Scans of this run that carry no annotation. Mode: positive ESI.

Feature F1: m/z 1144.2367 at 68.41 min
(506.259,8%)|(518.549,8%)|(552.751,28%)|(591.913,7%)|(592.735,100%)|
(788.531,8%)|(884.118,7%)|(891.727,8%)|(922.011,7%)|(943.743,7%)|
(1043.944,11%)|(1055.721,14%)|(1065.964,8%)|(1084.133,13%)|(1113.830,10%)|
(1126.224,27%)|(1127.196,17%)|(1135.627,8%)

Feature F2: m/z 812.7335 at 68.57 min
(95.086,2%)|(109.101,3%)|(120.966,8%)|(125.001,2%)|(146.982,8%)|
(179.037,2%)|(184.073,100%)|(185.077,5%)|(207.998,42%)|(339.290,10%)|
(341.303,3%)|(605.551,12%)|(627.532,7%)|(629.532,3%)

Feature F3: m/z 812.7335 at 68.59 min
(184.036,3%)|(207.876,2%)|(474.398,6%)|(537.555,100%)|(539.502,9%)|
(553.495,3%)|(627.608,11%)|(725.504,2%)|(752.622,2%)|(753.641,6%)|
(754.686,2%)|(793.986,4%)|(795.013,14%)|(795.764,29%)

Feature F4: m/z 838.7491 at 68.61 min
(340.046,14%)|(341.016,4%)|(445.520,16%)|(446.508,60%)|(464.536,100%)|
(563.609,32%)|(565.523,4%)|(653.602,5%)|(761.623,8%)|(778.684,13%)|
(779.664,38%)|(791.615,17%)|(795.691,3%)|(819.870,4%)|(820.839,10%)|
(821.596,29%)

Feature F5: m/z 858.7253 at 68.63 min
(183.998,65%)|(185.063,18%)|(186.016,6%)|(602.592,2%)|(717.757,100%)|
(773.736,2%)|(798.705,5%)|(799.716,3%)|(840.758,9%)|(841.794,5%)

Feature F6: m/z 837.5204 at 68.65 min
(291.284,2%)|(340.001,15%)|(445.487,55%)|(463.502,100%)|(777.532,2%)|
(778.733,7%)|(819.899,8%)|(820.638,11%)

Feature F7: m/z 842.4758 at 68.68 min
(183.984,20%)|(287.209,7%)|(313.239,10%)|(392.289,14%)|(420.431,7%)|
(451.458,6%)|(495.499,46%)|(521.493,70%)|(543.457,7%)|(569.529,21%)|
(571.535,7%)|(575.567,6%)|(597.551,30%)|(625.575,27%)|(782.757,5%)|
(807.774,6%)|(824.969,12%)|(825.785,100%)

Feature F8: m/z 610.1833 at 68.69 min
(147.066,5%)|(149.045,18%)|(221.084,34%)|(239.095,10%)|(266.999,14%)|
(281.051,21%)|(285.010,27%)|(297.334,4%)|(299.062,14%)|(300.326,9%)|
(301.329,9%)|(344.977,5%)|(355.070,100%)|(356.388,4%)|(357.393,6%)|
(400.985,17%)|(415.037,10%)|(418.994,5%)

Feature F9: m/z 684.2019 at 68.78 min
(147.065,10%)|(149.045,29%)|(207.033,9%)|(221.084,41%)|(223.063,6%)|
(225.043,26%)|(239.095,14%)|(266.999,10%)|(281.051,19%)|(285.010,19%)|
(299.062,12%)|(341.018,100%)|(355.070,54%)|(359.029,72%)|(400.985,14%)|
(429.089,27%)|(475.005,7%)|(552.607,7%)

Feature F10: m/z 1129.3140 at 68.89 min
(149.045,73%)|(221.085,100%)|(222.085,22%)|(225.043,63%)|(239.095,34%)|
(267.000,22%)|(281.051,88%)|(282.052,24%)|(285.010,36%)|(299.062,58%)|
(341.018,66%)|(342.019,24%)|(343.016,22%)|(355.070,81%)|(356.071,32%)|
(359.029,51%)|(552.609,79%)|(578.623,83%)

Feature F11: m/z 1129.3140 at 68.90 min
(147.066,19%)|(149.045,64%)|(207.032,19%)|(221.085,100%)|(222.085,19%)|
(225.043,57%)|(239.095,30%)|(281.051,68%)|(282.052,25%)|(285.010,31%)|
(299.062,53%)|(341.018,68%)|(342.019,26%)|(355.070,81%)|(356.071,34%)|
(359.029,54%)|(360.029,19%)|(415.037,20%)

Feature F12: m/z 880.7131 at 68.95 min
(183.997,62%)|(293.217,4%)|(311.220,4%)|(535.535,57%)|(579.474,4%)|
(595.660,3%)|(605.652,4%)|(607.658,5%)|(623.627,4%)|(633.667,10%)|
(697.749,4%)|(739.824,4%)|(819.726,5%)|(820.759,67%)|(821.750,100%)|
(837.786,6%)|(862.920,5%)|(863.845,19%)

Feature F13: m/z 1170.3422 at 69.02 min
(309.129,23%)|(546.393,93%)|(560.611,32%)|(562.018,34%)|(568.653,60%)|
(588.513,36%)|(594.507,29%)|(611.425,22%)|(623.965,32%)|(625.782,27%)|
(833.121,25%)|(918.764,28%)|(919.552,69%)|(1031.542,36%)|(1039.041,22%)|
(1111.126,33%)|(1153.249,100%)|(1158.159,56%)

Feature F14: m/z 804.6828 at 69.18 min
(183.983,100%)|(184.986,3%)|(533.511,3%)|(605.618,22%)|(621.780,2%)|
(663.522,6%)|(745.538,4%)|(785.842,3%)|(786.811,6%)|(787.667,4%)

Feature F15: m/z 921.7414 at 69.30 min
(293.231,4%)|(311.245,8%)|(312.255,4%)|(339.398,2%)|(574.773,3%)|
(575.605,100%)|(576.574,93%)|(601.636,2%)|(621.575,10%)|(622.571,11%)|
(649.640,10%)|(650.627,15%)|(861.807,4%)|(862.801,2%)|(886.855,3%)|
(903.830,15%)|(904.852,43%)

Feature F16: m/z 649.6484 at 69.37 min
(127.030,14%)|(141.055,24%)|(155.076,38%)|(169.110,31%)|(183.089,41%)|
(197.131,39%)|(211.179,35%)|(225.181,32%)|(239.181,61%)|(253.204,33%)|
(267.191,24%)|(281.249,23%)|(297.232,51%)|(337.392,52%)|(375.433,97%)|
(393.434,100%)|(607.636,13%)|(631.665,32%)

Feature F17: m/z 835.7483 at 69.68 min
(184.016,10%)|(313.332,12%)|(355.109,10%)|(357.131,12%)|(523.492,14%)|
(536.555,16%)|(550.794,11%)|(551.660,10%)|(562.601,16%)|(578.687,17%)|
(579.707,14%)|(711.628,20%)|(748.615,13%)|(776.734,77%)|(777.689,10%)|
(779.657,100%)|(817.720,41%)|(818.804,27%)

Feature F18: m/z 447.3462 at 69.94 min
(85.052,20%)|(99.034,15%)|(141.020,67%)|(148.930,5%)|(289.063,100%)|
(307.157,30%)|(429.354,3%)

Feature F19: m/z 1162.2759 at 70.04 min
(563.633,2%)|(580.640,49%)|(581.643,100%)|(582.646,54%)|(583.647,3%)

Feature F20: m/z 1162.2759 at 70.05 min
(580.836,56%)|(581.744,100%)|(582.672,47%)

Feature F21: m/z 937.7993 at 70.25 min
(563.642,11%)|(589.576,12%)|(590.591,21%)|(591.642,10%)|(592.589,17%)|
(603.584,7%)|(604.607,11%)|(616.604,9%)|(618.632,7%)|(637.628,10%)|
(638.591,21%)|(652.675,11%)|(662.724,10%)|(664.699,8%)|(852.796,8%)|
(902.887,8%)|(920.091,23%)|(920.848,100%)

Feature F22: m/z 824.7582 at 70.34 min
(522.836,2%)|(523.823,31%)|(524.676,70%)|(525.545,75%)|(549.719,24%)|
(550.667,85%)|(551.552,100%)|(552.528,14%)|(553.570,14%)|(577.681,17%)|
(578.678,74%)|(579.560,84%)|(580.218,2%)|(807.758,25%)

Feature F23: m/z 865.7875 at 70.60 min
(509.560,43%)|(527.535,100%)|(536.517,55%)|(537.592,47%)|(564.593,45%)|
(565.586,88%)|(566.654,68%)|(577.604,24%)|(583.528,48%)|(593.622,25%)|
(605.669,28%)|(606.658,35%)|(610.639,33%)|(805.971,24%)|(806.729,82%)|
(809.830,87%)|(847.823,93%)|(848.884,40%)

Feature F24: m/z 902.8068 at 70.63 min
(576.615,3%)|(577.633,6%)|(578.624,10%)|(579.623,7%)|(601.660,35%)|
(602.648,100%)|(603.610,99%)|(604.635,34%)|(605.621,29%)|(628.639,4%)|
(629.639,5%)|(630.651,4%)|(631.622,4%)|(647.646,2%)|(866.859,3%)|
(867.876,9%)|(884.904,23%)|(885.886,87%)

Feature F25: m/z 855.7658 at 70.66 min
(184.073,100%)|(185.077,14%)|(238.148,5%)|(434.519,5%)|(550.492,14%)|
(551.497,9%)|(572.473,11%)|(573.477,17%)|(575.496,6%)|(576.508,17%)|
(577.517,12%)|(579.523,8%)|(597.482,6%)|(598.494,22%)|(599.492,31%)|
(600.499,7%)|(601.508,16%)|(764.794,5%)

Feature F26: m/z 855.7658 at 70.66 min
(311.329,6%)|(509.570,61%)|(510.556,100%)|(571.550,14%)|(572.558,40%)|
(573.542,19%)|(574.557,8%)|(575.596,6%)|(597.608,31%)|(598.603,76%)|
(599.586,35%)|(600.586,25%)|(601.634,15%)|(609.709,6%)|(610.667,13%)|
(626.775,10%)|(838.225,9%)|(838.846,54%)

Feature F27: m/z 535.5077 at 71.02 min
(121.071,20%)|(123.103,21%)|(135.167,25%)|(137.097,16%)|(149.062,24%)|
(151.165,17%)|(155.182,17%)|(169.140,15%)|(205.215,17%)|(225.193,29%)|
(237.248,26%)|(263.279,33%)|(281.264,78%)|(289.351,52%)|(295.284,23%)|
(307.342,100%)|(517.559,53%)|(519.331,19%)

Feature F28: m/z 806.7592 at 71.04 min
(125.000,3%)|(184.073,100%)|(185.077,17%)|(186.078,8%)|(267.268,8%)|
(268.271,4%)

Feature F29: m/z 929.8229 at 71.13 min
(579.668,8%)|(580.672,18%)|(581.651,20%)|(582.657,8%)|(605.712,6%)|
(606.693,15%)|(607.696,20%)|(608.657,13%)|(626.640,11%)|(627.617,22%)|
(628.628,18%)|(629.641,7%)|(630.728,5%)|(654.651,9%)|(655.656,19%)|
(656.659,15%)|(911.960,39%)|(912.921,100%)

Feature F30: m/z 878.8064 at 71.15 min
(550.582,2%)|(551.620,2%)|(577.711,35%)|(578.666,100%)|(579.624,95%)|
(603.671,11%)|(604.671,39%)|(605.659,43%)|(607.702,2%)|(860.913,4%)|
(861.891,27%)

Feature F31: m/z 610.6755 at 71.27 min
(591.891,100%)|(592.872,4%)

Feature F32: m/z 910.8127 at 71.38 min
(95.085,32%)|(136.111,23%)|(137.970,23%)|(184.074,84%)|(185.077,26%)|
(210.964,27%)|(287.235,25%)|(299.998,26%)|(313.254,48%)|(338.268,24%)|
(351.955,27%)|(604.532,86%)|(605.546,100%)|(606.545,52%)|(626.522,90%)|
(627.523,81%)|(658.546,39%)

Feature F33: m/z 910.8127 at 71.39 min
(311.309,4%)|(563.671,33%)|(564.647,100%)|(565.655,86%)|(579.655,5%)|
(609.776,5%)|(610.633,12%)|(611.664,14%)|(625.639,11%)|(626.644,23%)|
(627.655,24%)|(628.635,8%)|(650.751,6%)|(651.647,6%)|(652.678,18%)|
(653.655,27%)|(893.205,7%)|(893.935,91%)

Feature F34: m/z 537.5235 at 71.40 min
(99.074,11%)|(113.073,9%)|(123.087,10%)|(127.108,11%)|(137.098,7%)|
(141.105,14%)|(155.112,22%)|(169.137,17%)|(183.163,9%)|(239.254,21%)|
(263.285,25%)|(281.205,100%)|(297.343,31%)|(479.487,12%)|(504.212,14%)|
(519.519,24%)|(520.237,47%)|(521.211,7%)

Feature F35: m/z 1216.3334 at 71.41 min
(608.957,81%)|(609.799,100%)|(610.699,34%)

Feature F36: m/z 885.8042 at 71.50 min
(289.161,11%)|(527.476,11%)|(535.570,8%)|(536.547,11%)|(537.573,17%)|
(538.556,26%)|(539.588,14%)|(555.528,9%)|(579.565,22%)|(601.554,100%)|
(603.566,48%)|(612.589,14%)|(626.579,10%)|(627.582,11%)|(628.612,13%)|
(629.593,62%)|(867.844,65%)|(868.815,94%)

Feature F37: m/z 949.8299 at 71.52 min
(313.328,22%)|(547.733,11%)|(577.693,11%)|(578.653,13%)|(601.704,14%)|
(602.748,12%)|(603.646,27%)|(604.719,34%)|(608.824,12%)|(619.671,53%)|
(653.740,16%)|(665.727,35%)|(690.950,11%)|(693.701,18%)|(889.976,14%)|
(931.292,13%)|(932.120,56%)|(932.914,100%)

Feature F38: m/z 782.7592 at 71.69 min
(102.090,6%)|(117.992,7%)|(146.982,17%)|(184.074,100%)|(211.212,6%)|
(281.816,6%)|(445.856,6%)|(543.381,7%)|(599.504,13%)|(681.487,6%)

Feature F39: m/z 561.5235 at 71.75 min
(120.996,13%)|(123.087,12%)|(135.040,17%)|(137.066,8%)|(149.052,13%)|
(151.028,8%)|(163.129,13%)|(177.151,14%)|(179.159,8%)|(191.111,14%)|
(205.148,8%)|(219.125,12%)|(237.191,9%)|(279.331,11%)|(289.286,47%)|
(295.266,9%)|(307.303,100%)|(543.643,38%)

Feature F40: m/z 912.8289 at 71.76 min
(315.332,5%)|(563.555,13%)|(564.600,32%)|(565.609,25%)|(579.588,7%)|
(580.561,6%)|(611.607,3%)|(612.606,12%)|(613.624,13%)|(627.605,8%)|
(628.611,5%)|(629.625,3%)|(653.619,6%)|(655.659,8%)|(656.639,4%)|
(893.909,4%)|(895.032,12%)|(895.871,100%)

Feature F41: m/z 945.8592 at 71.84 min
(605.789,13%)|(606.613,20%)|(607.686,20%)|(608.619,14%)|(620.694,12%)|
(621.582,18%)|(631.691,12%)|(642.582,17%)|(643.628,39%)|(644.695,41%)|
(645.619,27%)|(646.633,15%)|(909.837,15%)|(910.916,17%)|(926.950,17%)|
(927.887,100%)|(928.885,77%)|(945.866,74%)

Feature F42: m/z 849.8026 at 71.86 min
(524.549,3%)|(548.441,6%)|(549.658,56%)|(550.606,100%)|(551.621,12%)|
(552.537,13%)|(575.576,38%)|(576.535,64%)|(577.663,28%)|(578.641,57%)|
(580.616,4%)|(603.655,7%)|(604.671,24%)|(682.577,3%)|(792.127,3%)|
(814.932,6%)|(831.719,21%)|(832.855,36%)

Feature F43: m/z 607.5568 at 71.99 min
(135.048,9%)|(137.072,10%)|(149.095,8%)|(151.185,11%)|(247.252,24%)|
(248.310,20%)|(265.279,100%)|(266.286,96%)|(267.279,51%)|(268.292,33%)|
(293.322,15%)|(294.321,20%)|(321.293,18%)|(322.320,24%)|(341.392,10%)|
(342.392,17%)|(532.647,23%)|(590.794,26%)

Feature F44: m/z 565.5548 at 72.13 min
(113.029,25%)|(123.026,16%)|(127.067,21%)|(141.145,22%)|(155.095,41%)|
(169.158,34%)|(183.186,24%)|(239.210,34%)|(253.317,36%)|(257.308,15%)|
(267.256,25%)|(281.257,100%)|(297.311,23%)|(309.323,80%)|(325.385,21%)|
(507.276,13%)|(547.591,31%)|(548.512,31%)

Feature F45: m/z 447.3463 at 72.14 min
(85.055,20%)|(99.015,19%)|(141.023,80%)|(148.906,5%)|(289.055,100%)|
(307.147,32%)|(429.436,3%)|(431.179,2%)

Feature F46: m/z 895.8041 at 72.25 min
(313.297,16%)|(563.683,11%)|(565.665,100%)|(592.688,15%)|(593.677,25%)|
(594.684,22%)|(595.672,12%)|(596.732,8%)|(607.705,15%)|(608.707,10%)|
(611.669,29%)|(621.744,11%)|(625.649,8%)|(627.630,9%)|(639.687,24%)|
(653.670,15%)|(655.674,12%)|(877.923,10%)

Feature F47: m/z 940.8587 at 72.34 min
(315.287,3%)|(591.693,10%)|(592.710,31%)|(593.696,29%)|(607.721,4%)|
(608.757,2%)|(612.665,3%)|(639.704,4%)|(640.711,10%)|(641.675,12%)|
(652.738,3%)|(653.728,5%)|(655.680,7%)|(656.679,4%)|(880.759,3%)|
(922.011,3%)|(923.169,9%)|(923.974,100%)

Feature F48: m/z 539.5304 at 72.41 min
(226.279,2%)|(281.280,3%)|(282.228,4%)|(300.332,88%)|(301.336,100%)

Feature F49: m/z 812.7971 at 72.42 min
(96.066,6%)|(101.083,6%)|(135.006,7%)|(144.816,7%)|(184.073,100%)|
(186.033,6%)|(192.004,7%)|(252.763,6%)|(613.749,6%)|(657.372,6%)

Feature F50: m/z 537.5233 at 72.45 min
(99.122,12%)|(113.146,17%)|(123.085,5%)|(127.108,12%)|(137.060,6%)|
(141.114,18%)|(155.059,27%)|(169.116,24%)|(183.174,7%)|(193.209,5%)|
(225.260,32%)|(239.249,9%)|(257.292,5%)|(263.231,30%)|(281.192,100%)|
(282.317,5%)|(309.319,8%)|(520.198,7%)

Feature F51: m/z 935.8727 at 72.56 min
(578.695,27%)|(579.635,32%)|(580.728,22%)|(604.647,15%)|(605.666,45%)|
(606.651,62%)|(607.648,74%)|(608.655,38%)|(632.686,36%)|(633.689,68%)|
(634.670,93%)|(635.701,100%)|(636.680,64%)|(660.702,20%)|(661.729,34%)|
(662.719,30%)|(917.882,22%)|(918.958,46%)

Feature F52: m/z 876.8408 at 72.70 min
(549.532,2%)|(563.669,4%)|(575.588,7%)|(577.589,100%)|(579.698,3%)|
(591.612,4%)|(603.619,46%)|(605.648,6%)|(859.881,20%)

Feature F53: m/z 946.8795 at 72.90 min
(563.562,24%)|(577.584,32%)|(589.582,13%)|(591.601,23%)|(603.624,13%)|
(605.615,28%)|(617.627,23%)|(619.635,24%)|(631.627,10%)|(633.643,34%)|
(645.675,51%)|(647.657,100%)|(659.670,16%)|(661.669,30%)|(673.683,51%)|
(675.693,14%)|(929.890,38%)|(946.887,51%)

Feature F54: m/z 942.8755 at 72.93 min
(589.561,2%)|(593.678,11%)|(594.667,32%)|(595.667,28%)|(612.672,2%)|
(613.703,2%)|(620.751,2%)|(621.685,2%)|(640.661,6%)|(641.652,8%)|
(643.758,3%)|(654.665,3%)|(655.661,3%)|(668.685,5%)|(669.683,6%)|
(925.273,10%)|(925.942,100%)

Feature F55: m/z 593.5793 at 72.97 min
(127.129,29%)|(141.173,28%)|(151.154,23%)|(155.052,40%)|(169.088,27%)|
(281.296,35%)|(289.292,31%)|(291.263,51%)|(292.270,40%)|(308.339,63%)|
(309.316,100%)|(310.276,51%)|(311.386,20%)|(319.365,27%)|(323.294,19%)|
(325.318,34%)|(336.413,33%)|(575.537,23%)

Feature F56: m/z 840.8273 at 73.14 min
(184.035,9%)|(300.359,6%)|(510.337,5%)|(541.664,5%)|(559.637,6%)|
(560.930,7%)|(566.619,22%)|(567.764,13%)|(657.717,5%)|(768.987,5%)|
(781.140,12%)|(781.912,17%)|(782.762,6%)|(795.265,7%)|(804.869,12%)|
(805.860,12%)|(822.838,100%)|(823.820,18%)

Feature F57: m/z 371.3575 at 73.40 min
(135.035,53%)|(136.030,53%)|(147.049,52%)|(148.024,53%)|(161.141,47%)|
(162.135,70%)|(204.189,53%)|(234.207,68%)|(235.263,63%)|(244.200,89%)|
(245.210,100%)|(258.235,60%)|(259.235,72%)|(260.269,50%)|(261.192,55%)|
(275.329,46%)|(289.300,79%)|(355.132,46%)

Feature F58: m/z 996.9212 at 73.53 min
(627.739,14%)|(628.622,22%)|(629.647,13%)|(647.916,15%)|(648.971,21%)|
(649.860,19%)|(655.611,9%)|(664.784,23%)|(667.643,11%)|(691.598,10%)|
(712.775,14%)|(739.716,15%)|(936.846,37%)|(938.877,10%)|(961.022,11%)|
(978.488,35%)|(979.248,78%)|(979.958,100%)

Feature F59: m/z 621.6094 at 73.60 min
(141.011,23%)|(169.201,20%)|(183.128,27%)|(197.189,33%)|(211.120,24%)|
(225.207,23%)|(253.216,21%)|(337.380,34%)|(338.400,37%)|(345.405,21%)|
(346.338,38%)|(347.427,24%)|(363.394,54%)|(364.406,100%)|(365.437,60%)|
(374.460,19%)|(392.430,44%)|(603.625,22%)

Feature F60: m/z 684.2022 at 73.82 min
(147.066,8%)|(149.045,26%)|(207.033,10%)|(221.085,44%)|(223.064,6%)|
(225.043,26%)|(239.095,12%)|(266.999,11%)|(281.052,16%)|(285.010,17%)|
(299.062,13%)|(341.018,100%)|(355.070,56%)|(359.029,68%)|(400.985,17%)|
(418.995,5%)|(429.089,25%)|(475.003,6%)

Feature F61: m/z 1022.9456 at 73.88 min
(611.669,6%)|(639.705,6%)|(647.823,4%)|(653.759,7%)|(655.783,3%)|
(673.773,7%)|(675.793,63%)|(676.841,6%)|(677.872,10%)|(701.901,4%)|
(721.893,10%)|(723.848,2%)|(735.691,3%)|(749.823,7%)|(763.657,3%)|
(1004.254,3%)|(1005.262,14%)|(1006.084,100%)

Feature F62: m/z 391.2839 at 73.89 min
(71.033,12%)|(113.052,29%)|(148.952,88%)|(166.959,20%)|(261.049,16%)|
(279.127,100%)|(373.424,10%)|(374.400,2%)

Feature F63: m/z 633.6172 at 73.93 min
(155.098,11%)|(169.153,12%)|(183.217,19%)|(205.164,13%)|(225.238,11%)|
(239.303,20%)|(265.334,22%)|(267.334,13%)|(321.380,49%)|(351.401,14%)|
(365.381,23%)|(387.430,13%)|(559.815,12%)|(577.676,14%)|(591.658,11%)|
(615.744,100%)|(616.701,29%)|(617.987,22%)

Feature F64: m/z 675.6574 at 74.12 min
(149.102,8%)|(193.139,11%)|(197.224,7%)|(219.255,7%)|(233.173,14%)|
(247.251,11%)|(261.314,12%)|(265.261,12%)|(266.186,7%)|(307.267,64%)|
(323.312,11%)|(373.443,61%)|(391.449,100%)|(392.436,93%)|(393.485,68%)|
(419.510,37%)|(657.784,36%)|(658.490,14%)

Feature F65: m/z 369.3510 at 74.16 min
(135.017,55%)|(147.110,47%)|(149.079,27%)|(161.047,67%)|(175.066,32%)|
(189.112,50%)|(203.078,58%)|(215.131,38%)|(219.153,33%)|(229.132,28%)|
(233.189,75%)|(243.181,100%)|(247.195,31%)|(257.200,52%)|(259.219,69%)|
(273.289,46%)|(287.239,73%)|(369.355,69%)

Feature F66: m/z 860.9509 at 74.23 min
(195.220,2%)|(197.201,3%)|(239.208,2%)|(800.613,2%)|(825.926,2%)|
(843.093,33%)|(843.984,100%)

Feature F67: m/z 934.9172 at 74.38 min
(97.101,27%)|(136.994,26%)|(149.134,27%)|(184.074,100%)|(201.128,54%)|
(202.130,27%)|(265.246,30%)|(388.810,25%)|(465.214,29%)|(578.527,27%)|
(606.565,33%)|(634.583,67%)|(635.581,29%)|(636.606,81%)|(662.607,46%)|
(766.633,26%)|(784.549,25%)|(900.566,27%)

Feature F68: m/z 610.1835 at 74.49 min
(147.066,3%)|(149.045,9%)|(221.085,25%)|(239.095,7%)|(266.999,6%)|
(281.051,16%)|(282.316,16%)|(283.319,15%)|(285.010,11%)|(299.062,11%)|
(353.397,3%)|(355.070,100%)|(400.985,11%)|(415.037,11%)|(418.997,3%)|
(489.056,4%)|(521.586,8%)|(591.664,5%)

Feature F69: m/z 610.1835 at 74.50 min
(221.072,5%)|(281.072,5%)|(283.334,6%)|(355.102,100%)|(371.129,6%)|
(521.695,7%)|(522.751,2%)|(577.253,5%)|(591.749,9%)|(592.660,5%)|
(593.364,2%)

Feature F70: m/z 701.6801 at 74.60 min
(205.148,6%)|(219.219,7%)|(233.158,8%)|(247.289,9%)|(275.272,14%)|
(289.257,11%)|(293.286,7%)|(303.312,7%)|(307.349,6%)|(317.390,7%)|
(345.420,6%)|(363.430,8%)|(373.381,48%)|(391.403,100%)|(401.456,57%)|
(419.479,96%)|(683.594,19%)|(684.677,12%)

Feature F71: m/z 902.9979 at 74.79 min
(211.250,3%)|(239.051,4%)|(590.674,10%)|(591.732,4%)|(603.584,49%)|
(605.608,3%)|(646.811,4%)|(647.906,4%)|(665.833,2%)|(666.832,5%)|
(843.712,5%)|(884.352,9%)|(885.313,46%)|(886.061,100%)

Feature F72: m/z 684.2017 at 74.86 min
(147.066,9%)|(149.045,29%)|(207.033,8%)|(221.085,43%)|(223.064,5%)|
(225.043,26%)|(239.095,13%)|(266.999,10%)|(281.051,19%)|(285.010,15%)|
(295.103,4%)|(299.062,12%)|(341.018,100%)|(355.070,67%)|(359.029,75%)|
(400.985,17%)|(429.089,41%)|(475.003,7%)

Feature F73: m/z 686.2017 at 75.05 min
(149.045,48%)|(221.085,66%)|(223.080,26%)|(225.044,36%)|(239.096,20%)|
(281.052,23%)|(285.010,24%)|(341.018,91%)|(342.018,50%)|(343.015,100%)|
(355.070,64%)|(356.069,35%)|(357.068,61%)|(359.028,60%)|(360.029,40%)|
(361.026,74%)|(429.089,21%)|(431.087,52%)

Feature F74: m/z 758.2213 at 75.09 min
(97.101,3%)|(147.066,3%)|(149.045,15%)|(184.073,100%)|(207.033,3%)|
(221.084,17%)|(225.043,7%)|(239.095,5%)|(281.051,38%)|(285.010,3%)|
(299.062,25%)|(341.018,23%)|(344.976,3%)|(355.070,19%)|(359.029,17%)|
(415.037,25%)|(429.088,14%)|(503.108,6%)

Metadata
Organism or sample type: Homo sapiens
Instrument: LTQ Orbitrap Velos
Time: 0 hours
Material: Calu-3 2B4 cells
Method: lipidomics, positive mode
Treatment: MERS-CoV delta16 mutant infection
Data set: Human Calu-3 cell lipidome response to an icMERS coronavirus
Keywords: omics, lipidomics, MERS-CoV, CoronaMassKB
